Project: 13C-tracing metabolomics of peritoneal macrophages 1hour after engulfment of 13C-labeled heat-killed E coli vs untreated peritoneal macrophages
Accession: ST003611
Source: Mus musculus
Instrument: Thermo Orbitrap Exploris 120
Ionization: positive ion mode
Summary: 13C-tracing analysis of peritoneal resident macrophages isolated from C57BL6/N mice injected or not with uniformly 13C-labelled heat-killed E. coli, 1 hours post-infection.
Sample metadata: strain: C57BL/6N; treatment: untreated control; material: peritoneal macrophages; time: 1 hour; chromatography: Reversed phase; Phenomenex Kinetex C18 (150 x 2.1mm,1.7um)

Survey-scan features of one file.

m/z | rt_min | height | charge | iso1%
536.416 | 2.19 | 6.0e5 | 1 | 31
385.379 | 2.19 | 5.8e5 | 1 | 26
239.128 | 2.19 | 1.8e5 | - | -
456.353 | 2.19 | 1.8e5 | - | -
500.380 | 2.19 | 1.6e5 | - | -
180.081 | 2.19 | 1.5e5 | - | -
529.314 | 2.19 | 1.4e5 | - | -
797.590 | 2.19 | 1.3e5 | - | -
385.294 | 2.19 | 1.2e5 | - | -
351.214 | 2.19 | 1.2e5 | - | -
726.023 | 2.19 | 1.1e5 | - | -
461.309 | 2.19 | 9.1e4 | - | -
279.093 | 2.19 | 7.0e4 | - | -
183.080 | 2.19 | 7.0e5 | 1 | 12
195.123 | 2.19 | 5.7e5 | - | -
111.092 | 2.19 | 4.8e5 | - | -
337.235 | 2.19 | 4.7e5 | - | -
115.050 | 2.19 | 4.2e5 | - | -
74.060 | 2.19 | 2.7e5 | - | -
332.280 | 2.19 | 2.2e5 | - | -
573.341 | 2.19 | 1.6e5 | - | -
125.071 | 2.19 | 1.6e5 | - | -
115.087 | 2.19 | 1.4e5 | - | -
856.584 | 2.19 | 1.4e5 | - | -
740.559 | 2.19 | 1.2e5 | - | -
217.122 | 2.19 | 1.0e5 | - | -
295.190 | 2.19 | 9.9e4 | - | -
255.232 | 2.19 | 9.1e4 | - | -
101.035 | 2.20 | 8.2e5 | - | -
101.071 | 2.20 | 7.9e5 | - | -
140.082 | 2.20 | 7.4e5 | - | -
492.390 | 2.20 | 6.1e5 | 1 | 35
122.071 | 2.20 | 3.8e5 | - | -
404.337 | 2.20 | 3.4e5 | - | -
123.079 | 2.20 | 3.2e5 | - | -
76.039 | 2.20 | 3.1e5 | - | -
297.242 | 2.20 | 2.6e5 | - | -
170.096 | 2.20 | 2.5e5 | - | -
191.179 | 2.20 | 2.1e5 | - | -
341.269 | 2.20 | 1.8e5 | - | -
288.253 | 2.20 | 1.8e5 | - | -
95.061 | 2.20 | 1.7e5 | - | -
373.256 | 2.20 | 1.6e5 | - | -
161.082 | 2.20 | 1.6e5 | - | -
87.055 | 2.20 | 1.4e5 | - | -
412.327 | 2.20 | 1.4e5 | - | -
142.098 | 2.20 | 1.4e5 | - | -
417.282 | 2.20 | 1.4e5 | - | -
82.053 | 2.20 | 1.4e5 | - | -
138.066 | 2.20 | 1.3e5 | - | -
816.590 | 2.20 | 1.2e5 | - | -
742.574 | 2.20 | 1.2e5 | - | -
754.574 | 2.20 | 1.2e5 | - | -
485.287 | 2.20 | 1.0e5 | - | -
108.068 | 2.20 | 8.8e4 | - | -
763.599 | 2.20 | 8.6e4 | - | -
307.188 | 2.20 | 1.2e6 | 1 | 18
448.363 | 2.20 | 5.4e5 | 1 | 30
151.096 | 2.20 | 2.5e5 | - | -
337.105 | 2.20 | 2.1e5 | - | -
285.206 | 2.20 | 2.0e5 | - | -
727.999 | 2.20 | 1.8e5 | 2 | 48
249.182 | 2.20 | 1.7e5 | - | -
327.271 | 2.20 | 1.5e5 | - | -
82.048 | 2.20 | 1.2e5 | - | -
322.272 | 2.20 | 1.2e5 | - | -
253.216 | 2.20 | 1.2e5 | - | -
227.201 | 2.20 | 1.1e5 | - | -
329.230 | 2.20 | 1.1e5 | - | -
393.321 | 2.20 | 8.5e4 | - | -
109.101 | 2.20 | 6.4e4 | - | -
794.570 | 2.20 | 4.5e5 | - | -
360.363 | 2.20 | 3.4e5 | - | -
302.233 | 2.20 | 3.2e5 | - | -
835.605 | 2.20 | 2.8e5 | - | -
560.502 | 2.20 | 1.2e5 | - | -
129.128 | 2.20 | 1.2e5 | - | -
349.295 | 2.20 | 6.2e4 | - | -
538.520 | 2.21 | 2.5e5 | 1 | 38
119.014 | 2.21 | 8.6e4 | - | -
281.248 | 2.21 | 1.2e6 | 1 | 20
209.154 | 2.21 | 5.0e5 | 1 | 15
227.124 | 2.21 | 1.6e5 | - | -
111.522 | 2.21 | 1.4e5 | - | -
400.266 | 2.21 | 1.4e5 | - | -
101.108 | 2.21 | 1.1e5 | - | -
339.251 | 2.21 | 1.0e5 | - | -
253.253 | 2.21 | 9.2e4 | - | -
749.531 | 2.21 | 7.3e4 | - | -
734.624 | 2.21 | 7.0e4 | - | -
193.122 | 2.22 | 9.8e5 | 1 | 13
502.293 | 2.22 | 7.7e5 | 1 | 25
149.060 | 2.22 | 6.0e5 | - | -
834.602 | 2.22 | 5.8e5 | - | -
830.569 | 2.22 | 4.0e5 | - | -
317.269 | 2.22 | 2.7e5 | - | -
199.169 | 2.22 | 2.1e5 | - | -
263.237 | 2.22 | 2.1e5 | - | -
231.232 | 2.22 | 2.1e5 | - | -
454.389 | 2.22 | 1.9e5 | - | -
361.232 | 2.22 | 1.7e5 | - | -
719.629 | 2.22 | 1.6e5 | - | -
738.544 | 2.22 | 1.4e5 | 1 | 50
111.117 | 2.22 | 1.3e5 | - | -
95.049 | 2.22 | 1.2e5 | - | -
99.014 | 2.22 | 1.2e5 | - | -
121.029 | 2.22 | 1.1e5 | - | -
622.408 | 2.22 | 9.9e4 | - | -
793.559 | 2.22 | 9.7e4 | - | -
820.585 | 2.22 | 8.8e4 | - | -
520.509 | 2.22 | 8.1e4 | - | -
385.834 | 2.22 | 6.4e4 | - | -
737.580 | 2.22 | 6.2e4 | - | -
616.177 | 2.22 | 6.1e4 | - | -
72.081 | 2.22 | 6.0e4 | - | -
725.557 | 2.22 | 1.0e6 | - | -
807.573 | 2.22 | 8.3e5 | - | -
832.586 | 2.22 | 6.5e5 | 1 | 58
675.544 | 2.22 | 2.9e5 | 1 | 39
770.570 | 2.22 | 2.8e5 | 1 | 68
201.185 | 2.22 | 2.6e5 | - | -
704.525 | 2.22 | 2.3e5 | - | -
279.159 | 2.22 | 2.2e5 | - | -
835.667 | 2.22 | 2.2e5 | - | -
772.526 | 2.22 | 2.1e5 | - | -
854.569 | 2.22 | 1.8e5 | - | -
805.557 | 2.22 | 1.5e5 | - | -
706.593 | 2.22 | 1.5e5 | - | -
727.546 | 2.22 | 1.1e5 | - | -
708.463 | 2.22 | 1.0e5 | - | -
531.408 | 2.22 | 9.8e4 | - | -
213.221 | 2.22 | 9.3e4 | - | -
821.625 | 2.22 | 6.8e4 | - | -
798.599 | 2.22 | 6.7e4 | - | -
83.394 | 2.22 | 6.3e4 | - | -
105.043 | 2.22 | 6.2e4 | - | -
182.009 | 2.23 | 2.3e5 | - | -
281.138 | 2.23 | 2.2e5 | - | -
283.263 | 2.23 | 1.5e5 | - | -
149.023 | 2.23 | 1.5e5 | - | -
690.507 | 2.23 | 8.6e4 | - | -
429.319 | 2.23 | 8.3e4 | - | -
473.345 | 2.23 | 7.1e4 | - | -
743.577 | 2.23 | 6.8e4 | - | -
185.154 | 2.23 | 6.3e4 | - | -
419.756 | 2.23 | 6.0e4 | - | -
705.986 | 2.23 | 2.1e5 | 2 | 84
205.159 | 2.23 | 1.5e5 | - | -
205.017 | 2.23 | 1.2e5 | - | -
424.363 | 2.23 | 7.4e4 | - | -
655.884 | 2.23 | 7.3e4 | - | -
112.519 | 2.23 | 6.5e4 | - | -
703.511 | 2.24 | 1.6e5 | 2 | 68
118.528 | 2.24 | 8.6e4 | - | -
180.990 | 2.24 | 6.7e4 | - | -
797.531 | 2.24 | 6.5e4 | - | -
510.488 | 2.24 | 9.3e4 | - | -
407.756 | 2.24 | 6.8e4 | - | -
612.359 | 2.24 | 6.3e4 | - | -
400.379 | 2.25 | 4.4e5 | 1 | 24
828.552 | 2.25 | 2.4e5 | 1 | 69
681.495 | 2.25 | 2.0e5 | 1 | 43
589.844 | 2.25 | 1.9e5 | 2 | 44
790.576 | 2.25 | 9.5e4 | - | -
783.069 | 2.25 | 9.2e4 | - | -
587.868 | 2.25 | 8.4e4 | - | -
186.185 | 2.25 | 8.4e4 | - | -
291.193 | 2.25 | 6.2e4 | - | -
233.117 | 2.25 | 2.4e5 | - | -
831.573 | 2.25 | 2.2e5 | - | -
164.083 | 2.25 | 1.7e5 | - | -
235.133 | 2.25 | 1.0e5 | - | -
91.505 | 2.25 | 6.4e4 | - | -
782.061 | 2.25 | 6.3e4 | - | -
683.973 | 2.25 | 3.1e5 | 2 | 72
553.390 | 2.25 | 1.7e5 | - | -
567.831 | 2.25 | 1.7e5 | 2 | 68
131.082 | 2.25 | 1.3e5 | - | -
115.076 | 2.25 | 1.2e5 | - | -
543.340 | 2.25 | 9.4e4 | - | -
565.353 | 2.25 | 8.6e4 | - | -
312.363 | 2.26 | 7.0e5 | 1 | 24
113.096 | 2.26 | 2.5e5 | - | -
255.232 | 2.26 | 1.8e5 | - | -
681.996 | 2.26 | 1.7e5 | 2 | 52
111.117 | 2.26 | 1.5e5 | - | -
545.818 | 2.26 | 1.4e5 | 2 | 86
73.065 | 2.26 | 1.3e5 | - | -
686.451 | 2.26 | 1.1e5 | - | -
510.356 | 2.26 | 1.1e5 | - | -
478.293 | 2.26 | 8.4e4 | - | -
140.068 | 2.26 | 8.3e4 | - | -
554.288 | 2.26 | 8.0e4 | - | -
129.091 | 2.26 | 7.5e4 | - | -
197.190 | 2.26 | 6.7e4 | - | -
89.008 | 2.26 | 6.0e4 | - | -
87.092 | 2.26 | 1.3e6 | - | -
126.103 | 2.26 | 1.1e6 | - | -
128.118 | 2.26 | 1.1e6 | - | -
111.092 | 2.26 | 8.8e5 | - | -
